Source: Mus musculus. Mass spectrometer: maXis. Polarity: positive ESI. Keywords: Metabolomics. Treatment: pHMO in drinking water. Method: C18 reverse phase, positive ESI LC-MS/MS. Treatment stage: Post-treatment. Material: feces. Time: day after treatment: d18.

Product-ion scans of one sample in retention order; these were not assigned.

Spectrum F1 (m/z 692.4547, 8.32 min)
95.0872: 1;
99.0909: 1;
108.0860: 2;
175.1332: 2;
226.9499: 1;
309.2233: 2;
313.2126: 1;
375.2024: 3;
389.2507: 1;
491.2880: 1;
571.2711: 1;
634.7504: 2;
663.4501: 3;
663.9496: 2;
664.4552: 2;
665.4078: 1;
689.7900: 1;
692.4546: 100

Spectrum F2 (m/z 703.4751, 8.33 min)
103.0377: 94;
117.0921: 96;
147.0703: 40;
175.1379: 48;
205.1094: 86;
226.9478: 43;
313.2075: 46;
361.1813: 42;
419.2241: 76;
447.2883: 42;
477.2706: 43;
533.2930: 46;
535.3156: 46;
595.3484: 45;
645.1003: 42;
651.3920: 100;
659.2769: 48;
700.4556: 70

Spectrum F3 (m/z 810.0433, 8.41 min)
108.0944: 2;
115.0796: 4;
117.0921: 4;
157.1070: 2;
175.1334: 3;
311.9977: 2;
319.1375: 2;
377.1940: 3;
447.3005: 3;
493.2721: 2;
773.5328: 3;
780.5344: 3;
781.0422: 3;
781.5336: 2;
783.4778: 3;
797.8307: 2;
807.5319: 3;
810.0429: 100

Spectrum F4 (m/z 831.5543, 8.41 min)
117.0919: 4;
175.1380: 3;
186.1284: 4;
233.1767: 3;
246.1663: 3;
277.2352: 3;
363.1659: 3;
421.2209: 3;
447.3158: 3;
521.3099: 3;
537.2983: 5;
676.7635: 3;
716.5698: 3;
803.0534: 7;
803.4897: 3;
823.6817: 4;
829.1561: 5;
831.5533: 100

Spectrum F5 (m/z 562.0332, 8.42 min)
79.0660: 16;
87.0447: 28;
108.0902: 16;
111.0409: 15;
117.0929: 22;
144.0757: 16;
175.1341: 29;
221.1194: 27;
302.2179: 26;
331.2143: 16;
388.2446: 17;
389.2609: 24;
425.2548: 16;
439.2686: 15;
447.3083: 31;
559.4299: 51;
560.4329: 24;
562.0369: 100

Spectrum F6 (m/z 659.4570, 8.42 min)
99.0800: 42;
117.0565: 100;
117.0942: 52;
233.1418: 41;
233.1792: 44;
313.2094: 35;
389.2166: 87;
429.2957: 35;
447.2694: 83;
448.2668: 36;
505.3061: 37;
506.3048: 35;
563.3519: 50;
621.3960: 52;
643.4590: 54;
651.7457: 37;
657.4492: 48;
659.4642: 80

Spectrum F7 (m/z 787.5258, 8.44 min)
79.0677: 2;
87.0455: 2;
108.0858: 2;
117.0927: 2;
133.0888: 2;
157.1239: 2;
175.1404: 2;
176.1401: 3;
186.1307: 2;
233.1812: 2;
333.1617: 2;
391.2025: 2;
424.2817: 2;
447.3047: 2;
681.4186: 2;
758.5220: 4;
759.0128: 2;
787.5231: 100

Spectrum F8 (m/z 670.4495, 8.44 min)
169.1662: 2;
331.1774: 3;
331.2164: 4;
389.2567: 2;
450.2268: 2;
505.3004: 3;
507.3421: 3;
562.6868: 2;
563.3943: 2;
610.0809: 6;
610.7497: 2;
641.4511: 8;
641.9494: 7;
642.4531: 2;
667.3570: 2;
668.4224: 2;
668.4699: 2;
670.4482: 100

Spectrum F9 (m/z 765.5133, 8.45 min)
103.0444: 3;
108.0861: 4;
117.0932: 4;
157.1263: 3;
175.1388: 3;
207.1302: 2;
233.1826: 3;
313.2099: 2;
329.2090: 2;
331.2191: 2;
389.2613: 3;
405.2181: 2;
463.2605: 2;
708.4709: 3;
736.4944: 4;
737.5172: 2;
762.1155: 2;
765.5107: 100

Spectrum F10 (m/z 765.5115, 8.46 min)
108.0862: 2;
115.0755: 2;
117.0922: 3;
119.1001: 2;
165.0818: 2;
175.1339: 3;
186.1234: 2;
233.1751: 1;
313.2065: 3;
463.2673: 2;
521.3021: 2;
637.3782: 2;
736.5153: 2;
737.0070: 2;
737.5109: 2;
738.0212: 2;
763.5425: 2;
765.5090: 100

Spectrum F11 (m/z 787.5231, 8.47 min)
157.1062: 3;
175.1378: 3;
186.1273: 3;
206.1419: 2;
275.1187: 2;
330.8842: 2;
391.1991: 2;
425.3085: 2;
449.2366: 2;
507.2896: 2;
565.3227: 3;
742.8192: 2;
754.9962: 2;
758.5243: 2;
759.0234: 3;
781.6307: 2;
785.5384: 2;
787.5221: 100

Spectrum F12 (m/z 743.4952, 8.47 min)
97.0639: 2;
99.0818: 2;
103.0409: 1;
117.0924: 1;
233.1743: 2;
239.1417: 1;
303.1440: 2;
361.1873: 1;
419.2206: 1;
477.2771: 2;
487.3287: 2;
651.3953: 1;
683.4657: 3;
683.7838: 1;
684.1723: 1;
714.4875: 2;
714.9986: 3;
743.4944: 100

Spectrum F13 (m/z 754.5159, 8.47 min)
103.0396: 59;
233.1767: 65;
289.1241: 63;
313.2072: 44;
331.2103: 47;
347.1721: 76;
390.2505: 54;
406.2110: 53;
447.3012: 69;
463.2588: 75;
521.2999: 83;
579.3483: 98;
637.3980: 74;
638.3811: 49;
721.4999: 49;
751.4974: 49;
751.9960: 83;
752.4799: 100

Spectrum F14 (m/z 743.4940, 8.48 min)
103.0405: 1;
117.0902: 1;
175.1358: 2;
186.1298: 1;
233.1839: 2;
303.1446: 2;
327.2310: 1;
361.1866: 2;
389.2529: 2;
447.2990: 2;
535.3154: 1;
683.4577: 2;
683.7850: 1;
709.4303: 1;
714.4974: 2;
714.9916: 2;
715.4885: 1;
743.4928: 100

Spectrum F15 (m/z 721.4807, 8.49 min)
108.0872: 4;
117.0942: 3;
175.1379: 2;
233.1685: 2;
380.1984: 2;
417.2648: 2;
522.3089: 2;
646.7607: 2;
664.1097: 2;
664.4412: 5;
692.4749: 2;
692.9800: 4;
693.4771: 2;
718.1230: 3;
718.4619: 4;
718.8018: 2;
719.5345: 2;
721.4783: 100

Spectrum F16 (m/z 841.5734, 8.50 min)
233.1776: 7;
241.1426: 13;
423.2815: 18;
424.2797: 8;
441.2880: 30;
442.2880: 7;
525.3105: 7;
623.4168: 6;
641.4371: 13;
642.4397: 6;
683.4274: 7;
803.0428: 7;
810.0665: 10;
838.5451: 26;
839.0530: 50;
839.5582: 20;
840.0663: 13;
841.5742: 100

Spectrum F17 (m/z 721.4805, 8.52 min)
103.0392: 1;
108.0867: 2;
117.0920: 1;
157.1255: 1;
279.2298: 1;
320.1699: 1;
375.2009: 2;
376.2112: 1;
447.2886: 2;
505.3333: 1;
549.3158: 1;
664.1025: 2;
664.4460: 1;
692.4730: 2;
692.9781: 3;
693.4789: 2;
718.4660: 1;
721.4781: 100

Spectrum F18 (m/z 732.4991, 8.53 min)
117.0919: 77;
205.1023: 49;
313.1990: 62;
361.1834: 65;
447.3019: 41;
477.2696: 100;
535.3149: 37;
593.3542: 67;
594.3611: 48;
651.4059: 70;
673.7839: 52;
674.4583: 45;
709.4575: 68;
728.4637: 71;
728.9778: 65;
729.1430: 64;
729.9658: 53;
730.4985: 41

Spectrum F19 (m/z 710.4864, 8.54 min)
97.0654: 38;
103.0398: 53;
117.0904: 48;
157.1400: 49;
308.1824: 35;
375.1990: 34;
375.2252: 39;
389.2594: 48;
433.2487: 100;
491.2912: 90;
607.3688: 40;
650.1002: 52;
654.1000: 53;
654.4264: 55;
667.4231: 50;
671.4302: 35;
707.4711: 34;
708.1250: 42

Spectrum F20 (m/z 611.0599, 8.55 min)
80.9483: 12;
108.0871: 14;
115.0760: 19;
144.0887: 14;
166.0916: 13;
265.0947: 12;
327.2292: 13;
331.2104: 17;
353.1901: 13;
389.2538: 20;
447.3013: 13;
551.3696: 42;
551.7623: 12;
578.3753: 11;
591.7162: 19;
592.4041: 19;
597.3453: 12;
611.0583: 100

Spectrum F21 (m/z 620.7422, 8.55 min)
117.0907: 14;
175.1333: 14;
331.2065: 12;
339.2213: 13;
389.2514: 21;
393.9742: 12;
402.2270: 12;
433.2442: 14;
457.9923: 26;
477.9941: 15;
540.0098: 23;
558.0157: 15;
562.0573: 14;
566.3848: 20;
617.4507: 15;
618.0707: 14;
618.3859: 13;
620.7390: 100

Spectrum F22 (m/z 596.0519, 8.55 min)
89.0616: 9;
113.0981: 9;
117.0930: 16;
120.9968: 9;
301.1490: 8;
329.2054: 8;
331.1776: 14;
331.2105: 13;
360.2029: 9;
389.2599: 10;
409.2666: 10;
447.2596: 8;
447.3001: 12;
467.2882: 9;
505.3031: 14;
576.7196: 10;
592.6587: 9;
596.0490: 100

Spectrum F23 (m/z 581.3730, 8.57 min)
117.0916: 15;
195.1046: 10;
197.1138: 11;
313.1999: 10;
327.2283: 22;
331.2003: 10;
363.1723: 11;
364.2304: 10;
389.2556: 16;
429.2905: 11;
439.2662: 10;
447.2885: 9;
451.2603: 10;
454.2878: 10;
476.3018: 11;
512.3357: 10;
579.3546: 33;
581.3683: 100

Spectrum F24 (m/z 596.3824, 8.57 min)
117.0918: 11;
131.0731: 7;
157.1252: 17;
210.1194: 12;
291.2192: 11;
351.2252: 11;
371.2438: 8;
389.2533: 7;
404.7326: 12;
419.2422: 8;
429.2864: 9;
447.2969: 8;
448.3088: 8;
451.2093: 10;
505.3358: 9;
547.7369: 7;
576.7078: 12;
596.3821: 100

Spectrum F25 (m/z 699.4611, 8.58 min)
117.0942: 4;
226.9527: 6;
331.1724: 3;
389.2101: 3;
393.1990: 3;
513.3036: 2;
572.3524: 2;
639.2959: 3;
639.4225: 5;
639.7552: 6;
640.0875: 5;
640.4424: 3;
644.0963: 6;
670.4566: 5;
670.9530: 4;
671.9648: 3;
696.7685: 3;
699.4601: 100

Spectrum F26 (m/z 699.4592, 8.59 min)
99.0818: 3;
115.0753: 2;
117.0901: 4;
175.1324: 4;
371.2390: 2;
390.2546: 2;
446.2793: 2;
447.3014: 2;
527.8198: 2;
639.7635: 7;
644.0908: 2;
644.4229: 4;
644.7514: 3;
645.0933: 2;
670.4550: 4;
670.9513: 4;
671.4557: 3;
699.4583: 100

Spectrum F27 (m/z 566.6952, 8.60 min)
90.9796: 10;
99.0864: 10;
117.0901: 23;
158.9660: 14;
186.1251: 11;
226.9472: 16;
313.2054: 11;
319.1310: 18;
363.1563: 15;
391.2118: 14;
437.2458: 11;
475.2809: 10;
487.3217: 15;
490.2904: 10;
505.3375: 30;
547.3629: 30;
563.3752: 12;
566.6930: 100

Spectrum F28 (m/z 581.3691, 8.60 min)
166.0951: 8;
177.1412: 11;
300.8926: 10;
301.1448: 17;
301.2116: 11;
313.2064: 11;
363.1562: 11;
373.2186: 9;
389.2503: 16;
447.2903: 9;
477.3068: 8;
505.3501: 12;
556.3381: 9;
562.0548: 9;
562.3750: 14;
577.3662: 8;
579.3572: 12;
581.3665: 100

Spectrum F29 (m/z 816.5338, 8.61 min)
103.0393: 2;
117.0890: 2;
137.1065: 2;
174.0800: 2;
175.1324: 2;
177.1119: 2;
215.1420: 3;
233.1739: 2;
329.1930: 2;
447.3105: 2;
563.3827: 2;
623.3775: 2;
702.8236: 2;
740.4346: 2;
775.4961: 2;
787.5493: 2;
788.0274: 4;
816.5319: 100

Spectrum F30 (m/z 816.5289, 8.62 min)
103.0364: 4;
116.0734: 2;
117.0916: 2;
133.0841: 4;
175.1340: 2;
233.1732: 3;
244.1588: 2;
315.1406: 2;
333.1497: 2;
334.1548: 1;
449.2766: 2;
450.2417: 1;
695.4154: 2;
739.4407: 2;
787.5195: 2;
788.0378: 3;
812.9782: 2;
816.5263: 100
